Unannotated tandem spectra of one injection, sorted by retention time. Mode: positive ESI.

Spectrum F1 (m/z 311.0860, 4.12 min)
156.0796 100
108.0465 41
156.0141 40
92.0517 24
311.0862 16
154.0640 12
245.1072 11
155.0710 8
173.0611 7
157.0824 7
218.0267 7
230.0836 4
141.0553 4
110.0622 4
127.0521 3
125.0602 3
157.0169 3
109.0487 2

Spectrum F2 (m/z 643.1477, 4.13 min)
333.0681 100
334.0711 19
129.1060 13
84.0834 6
86.0994 6
136.0774 5
335.0691 4
159.0921 4
120.0842 4
211.1485 4
171.1122 3

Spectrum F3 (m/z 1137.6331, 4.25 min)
187.1107 100
354.1817 48
226.1208 24
188.1146 16
213.1618 14
890.0127 13
891.0081 13
797.4560 12
796.9604 12
101.0718 9
598.3071 9
198.1282 9
451.2394 9
355.1825 9
482.2419 9
1075.5997 9
243.1463 8
834.4305 8
740.4130 8
890.5155 7
367.1657 7
257.1255 7
337.1555 7
217.1394 6
312.2245 6
120.0837 6
323.2112 6
951.4822 6

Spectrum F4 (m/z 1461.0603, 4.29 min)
136.0780 100
159.0945 59
213.0902 46
231.1015 33
330.1714 25
118.0879 17
188.0729 14
302.1412 13
130.0658 11
292.1331 11
70.0676 11
284.1299 9
275.1056 9
84.0472 9
205.0999 7
106.0512 7
120.0828 7
72.0841 7
185.0954 6
137.0794 6
132.0831 6
376.1551 6
266.1534 5
91.0561 5
312.1576 5
119.0508 5
160.0958 5
101.0730 5

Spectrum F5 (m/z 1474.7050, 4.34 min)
159.0942 100
136.0773 19
130.0662 17
160.0976 16
292.1331 15
120.0831 14
275.1071 14
106.0522 14
84.0463 13
213.0900 10
231.1001 9
101.0728 9
183.1517 9
132.0821 7
70.0684 6
302.1388 6
187.0898 6
72.0831 6
86.0989 4
284.1266 4
330.1715 4
293.1366 4
211.1451 3
324.2334 3
170.0641 2
298.1260 2
354.1881 2
90.0574 2

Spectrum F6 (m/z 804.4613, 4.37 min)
504.2688 100
617.3558 46
187.1105 37
159.0947 29
505.2712 29
391.1820 27
244.1117 27
589.3562 25
357.1978 25
261.1642 22
618.3568 21
233.1693 15
476.2719 13
120.0830 12
329.2054 11
334.1596 11
431.2697 10
129.1047 10
590.3607 9
226.1234 8
284.2052 7
470.2875 7
86.0992 7
301.2319 7
506.2767 7
387.2075 6
447.2437 6
244.1708 6

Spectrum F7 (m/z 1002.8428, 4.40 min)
354.1840 100
226.1212 65
598.3099 24
217.1358 20
243.1489 18
339.2071 18
337.1545 15
198.1273 15
355.1859 14
115.0891 13
86.0978 13
340.2104 11
470.2479 11
451.2329 11
101.0694 11
84.0474 11
245.1347 11
227.1303 10
951.4932 9
70.0687 8
599.3124 8
257.1252 8
823.4253 8
485.2765 8
482.2467 7
570.3094 7
581.2870 7
442.2247 6

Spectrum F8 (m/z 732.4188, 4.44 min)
504.2686 100
159.0947 50
244.1129 35
261.1636 33
505.2702 32
357.1953 29
617.3531 28
391.1833 26
589.3600 21
86.0979 16
233.1689 16
476.2733 15
447.2413 14
120.0825 13
329.2268 10
618.3528 10
431.2738 9
392.1867 9
470.2828 9
284.2049 9
329.2057 9
334.1611 9
116.0732 8
358.2041 8
590.3795 8
245.1137 7
84.0827 7
160.0978 7

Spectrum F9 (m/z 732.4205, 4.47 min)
504.2709 100
159.0951 58
244.1122 51
505.2725 35
357.1967 30
391.1804 29
233.1675 28
261.1628 25
617.3557 24
589.3610 22
86.0987 20
334.1597 15
476.2748 15
618.3630 14
447.2489 13
120.0821 12
284.2019 12
262.1689 9
329.2147 8
392.1875 7
431.2743 7
116.0721 7
358.1962 7
130.0661 7
590.3633 7
160.0988 6
470.2817 6
375.2043 6

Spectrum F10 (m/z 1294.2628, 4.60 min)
226.1222 100
101.0732 32
451.2382 28
70.0673 28
198.1276 25
551.3714 24
84.0462 21
257.1289 20
354.1864 18
711.3528 17
120.0824 16
233.1360 16
115.0880 15
86.0986 14
240.1045 13
323.1793 12
389.1875 12
695.3667 11
509.3279 10
129.0664 10
614.3021 9
839.4171 9
368.1582 9
155.0840 9
445.2921 9
227.1253 9
136.0780 9
483.2208 9

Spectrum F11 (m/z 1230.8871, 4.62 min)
226.1224 100
451.2372 47
551.3755 30
354.1802 25
198.1257 23
323.1763 22
257.1290 20
115.0878 19
711.3542 18
101.0720 18
233.1310 15
389.1903 15
84.0466 15
614.3029 13
240.1009 13
695.3646 13
70.0677 12
486.2411 12
452.2420 12
120.0835 11
696.3764 10
685.3414 10
368.1647 10
839.4175 10
441.2149 10
483.2305 10
936.4762 10
470.2482 10

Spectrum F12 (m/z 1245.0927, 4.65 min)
226.1227 100
230.1175 91
1245.0884 61
451.2365 42
115.0884 38
120.0829 34
101.0729 34
240.1000 32
70.0673 29
354.1830 29
551.3754 27
711.3594 23
257.1264 21
233.1343 19
198.1274 19
467.2736 18
84.0467 18
470.2453 18
483.2336 17
685.3438 17
695.3654 15
323.1740 15
389.1873 15
227.1213 15
368.1645 14
217.1375 13
486.2469 13
385.1928 13

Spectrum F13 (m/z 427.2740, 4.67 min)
427.2740 100
118.0883 44
297.1740 11
385.1996 9
136.0642 7
367.1896 6
386.2010 6
395.2565 6
349.1669 5

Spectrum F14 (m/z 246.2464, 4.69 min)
246.2472 100
228.2363 15
88.0783 11
106.0875 8
102.0937 6
70.0667 3
202.2185 2
229.2380 2

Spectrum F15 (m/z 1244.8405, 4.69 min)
226.1227 100
230.1166 95
451.2374 34
354.1840 34
1244.8446 31
120.0834 28
551.3788 28
101.0722 24
115.0895 21
257.1286 20
70.0675 17
240.0986 17
198.1283 16
217.1368 16
231.1221 16
711.3680 16
486.2473 15
323.1767 15
84.0462 15
470.2498 14
385.1901 14
355.1933 14
441.2174 13
368.1626 13
579.3003 13
814.4016 13
307.1492 12
424.2199 12

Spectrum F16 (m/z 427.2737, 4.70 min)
118.0881 100
427.2721 25
119.0907 5
136.0648 4
177.0559 2

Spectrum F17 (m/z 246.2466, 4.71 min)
246.2475 100
228.2341 26
88.0780 19
106.0870 8
102.0925 8
229.2411 5
202.2203 5
88.0629 4
131.0038 4

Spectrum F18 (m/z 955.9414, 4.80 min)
120.0826 100
244.1324 61
155.0840 39
127.0884 38
86.0979 37
129.1042 35
70.0677 32
224.1067 29
72.0822 28
325.1566 28
268.1331 26
173.1310 23
307.1463 21
165.1051 19
242.1166 19
276.1389 19
101.0730 18
167.0854 18
270.1469 16
185.0962 16
513.3253 15
250.1247 15
373.2266 14
157.1004 13
424.2261 13
343.1691 13
414.2400 12
357.2203 12

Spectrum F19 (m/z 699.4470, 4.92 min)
387.2125 100
369.2009 78
388.2157 21
385.1978 16
370.2042 12
353.2349 12
699.4437 12
367.2082 7
367.1874 7
287.1183 5
247.0887 5
351.1847 4
389.2144 3
370.2613 2
354.2518 2
386.1913 2
697.4347 2

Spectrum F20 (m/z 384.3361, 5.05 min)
348.2957 100
365.3246 44
349.2992 26
72.0826 21
95.0879 11
366.3254 9
121.1019 6
107.0896 5
163.1505 4
98.0632 4
81.0700 4
330.2816 4
350.3032 4
133.0928 4
147.1182 3
365.2822 3
231.2159 3
98.9787 3
348.1910 3
151.1519 3
161.1360 3

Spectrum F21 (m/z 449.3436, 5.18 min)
431.3348 100
449.3457 69
142.1249 55
344.2650 47
432.3361 24
136.0641 19
147.0818 11
151.0777 10
273.1859 9
245.1960 9
387.2131 9
255.1742 8
433.3458 8
81.0748 8
345.2682 8
302.2141 8
163.0744 7
157.1027 7
109.1037 6
447.3018 6
175.1139 6
362.2810 6
143.1275 5

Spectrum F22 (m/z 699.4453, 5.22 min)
387.2110 100
388.2138 21
369.2000 20
699.4464 11
370.2037 5
389.2133 3
353.2357 3
247.0898 3
387.1446 3
405.2266 2

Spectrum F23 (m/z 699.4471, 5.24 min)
387.2109 100
369.2007 63
370.2045 16
388.2143 16
699.4534 12
353.2375 8
405.2181 7
351.1896 7
697.4330 6
371.2095 6
367.1638 5
391.2153 4
373.1978 4
387.0746 4
389.1768 4
129.1058 4
247.0919 3
388.1741 3

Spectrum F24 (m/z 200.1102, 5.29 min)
109.0538 100
200.1085 28
106.0675 25
108.0466 21
107.0729 11
110.0576 6
198.0942 5
81.0349 5

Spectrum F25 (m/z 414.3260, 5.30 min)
118.0882 100
366.3086 37
412.3107 17
367.3085 14
369.2004 14
394.3020 14
348.2914 12
294.2471 8
254.1781 7
277.2256 7
387.2076 7
414.3247 6
194.1206 6
256.1945 6
236.1667 5
295.2283 5
395.3074 5
370.2038 5
165.1292 4
109.1041 4
119.0888 4
247.0850 4
135.1183 4
149.1376 4
133.1041 4
151.1164 3
147.1168 3
255.1805 3

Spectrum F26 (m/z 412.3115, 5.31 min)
118.0882 100
366.3046 31
412.3129 16
277.2196 11
295.2297 9
367.3079 9
375.2145 8
151.1140 7
348.2953 7
119.0908 6
370.2046 6
394.2940 5
395.3018 5
165.1291 4
247.0906 4
387.1682 4
109.1015 4
147.1201 4
294.2471 4
254.1747 4
351.1884 4
387.2110 4
353.2346 4
123.1192 4
236.1673 3
296.2322 3
107.0834 3
133.1044 3

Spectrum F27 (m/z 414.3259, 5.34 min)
118.0880 100
387.2100 16
369.1938 11
247.0879 11
366.3069 8
351.1876 8
414.3313 6
412.3098 6
109.1022 6
375.2147 6
229.0804 5
353.2346 5

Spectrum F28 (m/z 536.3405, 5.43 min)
184.0761 100
518.3328 24
104.1093 17
519.3331 8
349.1731 6
125.0034 6
387.2151 5

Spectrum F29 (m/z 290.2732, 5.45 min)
242.2508 100
290.2742 47
88.0771 21
243.2542 11
122.0827 7
272.2624 7
118.0887 6
105.0715 4
133.1070 4
91.0550 3
147.1240 3
185.1395 3
74.0644 2
119.0909 2
167.0266 2
149.0973 2
244.2511 2

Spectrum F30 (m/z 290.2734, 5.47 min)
242.2512 100
290.2731 29
88.0781 17
243.2531 16
118.0894 9
272.2582 6
107.0884 3

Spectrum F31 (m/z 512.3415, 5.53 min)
184.0761 100
104.1089 29
512.3423 28
185.0792 6
125.0011 5
494.3314 5
86.0979 4
258.1146 3
311.2624 3

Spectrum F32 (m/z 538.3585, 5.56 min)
184.0755 100
104.1098 42
538.3637 31
185.0790 10
520.3395 8
258.1122 8
125.0024 6
86.0981 6
518.3318 5
184.0387 5

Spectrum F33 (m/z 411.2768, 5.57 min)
411.2780 100
366.3035 29
367.3091 11
394.3047 7
348.2995 6
254.1806 6
409.2596 5
351.1945 5
373.2039 5
256.1931 4
294.2448 4
337.2386 4

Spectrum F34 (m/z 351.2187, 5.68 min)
281.1449 100
263.1370 22
299.1576 17
282.1519 17
333.1771 13
163.0286 5
258.1146 4
259.1245 4
222.0969 4
283.1442 4
109.1034 4
349.1985 4
95.0868 4
297.1436 3
203.1517 3

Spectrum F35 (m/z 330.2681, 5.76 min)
125.0979 100
189.1135 67
97.1031 53
151.1134 39
277.2198 30
161.1350 29
171.1040 24
99.0820 24
179.1464 23
163.1137 22
119.0877 21
107.0874 20
95.0874 18
121.1027 18
83.0884 17
135.1181 15
81.0705 13
133.1034 13
109.1043 13
105.0727 11
126.1024 9
91.0566 8
153.0951 8
79.0574 8
135.0832 8
71.0869 7
180.1497 6
93.0718 6

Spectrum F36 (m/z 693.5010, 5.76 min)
335.2241 100
381.2658 41
336.2249 18
382.2687 10
357.2054 7
369.2021 6
351.1908 3
367.1587 3
370.2052 3
337.2273 3
379.2558 3
401.1902 3
335.1141 2

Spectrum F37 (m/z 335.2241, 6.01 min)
335.2239 100
247.0886 11
259.1243 9
294.2493 5
229.0782 4
217.0754 4
211.0676 3
259.0898 3
241.1157 3
261.1060 3
231.0941 3
195.1023 2
93.0731 2
248.0972 2
81.0724 2
95.0867 2
230.0840 2
199.0696 2
277.0976 1
276.2339 1
135.0032 1
205.0799 1

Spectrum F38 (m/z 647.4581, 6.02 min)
335.2240 100
337.2388 23
336.2272 17
338.2420 3

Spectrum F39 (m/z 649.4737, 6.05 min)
337.2393 100
335.2237 37
338.2429 15
336.2297 7
333.2098 3

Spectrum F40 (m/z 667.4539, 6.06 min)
371.2154 100
353.2040 66
369.2018 16
372.2217 14
667.4487 13
354.2046 10
622.0413 9
665.4388 6
389.2268 6
337.2408 5
359.2198 4
355.2115 4
357.2040 4
247.0919 3
387.2052 3
259.0835 3
351.1903 3

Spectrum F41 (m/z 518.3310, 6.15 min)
184.0759 100
104.1085 24
518.3320 17
125.0015 8
185.0791 6
86.0980 5
500.3212 4
335.2633 3
258.1121 2

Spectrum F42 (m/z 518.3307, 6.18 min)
184.0759 100
104.1088 27
518.3304 16
185.0796 6
125.0025 6
86.0977 4
500.3187 3
335.2612 3
258.1122 2
105.1103 2

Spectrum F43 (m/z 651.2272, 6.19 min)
337.1090 100
338.1116 21
335.2223 11
337.2358 3
336.2227 3
339.1171 3
338.2436 2

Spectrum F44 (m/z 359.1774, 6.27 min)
156.0390 100
149.0135 38
311.0722 27
131.0040 25
337.2076 23
167.0258 22
228.0622 16
147.0341 16
177.0111 14
278.1487 14
237.0647 14
191.0331 12
158.9987 11
293.0561 10
203.0238 9
189.0100 8
98.9758 8
359.1825 8
171.0007 7
219.0202 7
233.0370 7
319.1944 7
209.0334 7
237.0311 7
112.9931 6
165.0415 6
95.0880 5
124.0252 5

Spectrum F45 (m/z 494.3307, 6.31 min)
184.0761 100
104.1072 24
494.3333 15
125.0019 9
86.0989 8
185.0766 7
258.1160 5
311.2613 4
306.2850 3

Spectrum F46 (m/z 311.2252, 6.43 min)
293.2147 100
294.2188 18
165.1311 10
139.1140 8
125.0988 7
95.0879 7
151.1111 7
91.0559 6
93.0725 6
107.0886 5
133.1029 5
159.1198 5
184.0744 5
109.0998 5
295.2147 5
97.1023 5
135.0833 4
293.1698 4
147.1179 4
95.0487 4
121.0659 4
275.2070 4
137.0981 4

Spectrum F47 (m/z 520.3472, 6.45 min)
184.0759 100
104.1087 24
520.3478 20
185.0791 6
125.0016 6
86.0983 5
502.3369 4
337.2787 3
258.1137 3

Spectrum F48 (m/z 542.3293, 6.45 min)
483.2552 100
104.1087 42
484.2588 27
146.9839 20
542.3299 17
337.2786 11
86.0983 6
502.3370 5
473.2044 4
338.2822 3
485.2607 3
184.0760 3
337.2089 3
105.1126 3
539.8237 3
539.3217 2
439.2271 2
503.3400 2

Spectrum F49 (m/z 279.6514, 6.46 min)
184.0757 100
104.1087 54
216.9819 38
125.0019 27
198.9711 25
86.0987 23
112.9930 22
228.9821 20
154.9447 20
131.0036 18
190.9660 17
172.9547 17
136.9337 17
180.9596 16
149.0143 16
210.9704 10
162.9494 7
139.0330 7
118.9227 6
95.0863 6
167.0250 6
258.0450 6
163.0175 6
181.0280 5
246.9933 5
217.9896 5
148.0408 5
192.9595 4

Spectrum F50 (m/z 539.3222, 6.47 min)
483.2547 100
104.1087 56
146.9839 20
337.2785 17
484.2591 16
502.3354 9
86.0983 8
473.2044 8
184.0755 7
539.3208 6
337.2101 6
503.3399 3
240.1012 3
509.7852 3
474.2058 3
502.2711 2
105.1115 2
338.2830 2

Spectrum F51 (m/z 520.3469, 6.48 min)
184.0757 100
104.1087 25
520.3475 16
125.0017 7
185.0789 6
86.0980 6
502.3364 3
337.2786 3
258.1139 3

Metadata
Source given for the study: food metagenome
MS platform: maXis
Preparation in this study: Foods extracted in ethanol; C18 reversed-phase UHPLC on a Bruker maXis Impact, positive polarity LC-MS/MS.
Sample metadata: extract: ethanol; material: food; dose: 10x dilution; method: C18 RP-UHPLC, positive mode, maXis Impact
Study: FOOD Project - Plate 1
Keywords: Global FoodOmics, plate_1, simple and complex
MassIVE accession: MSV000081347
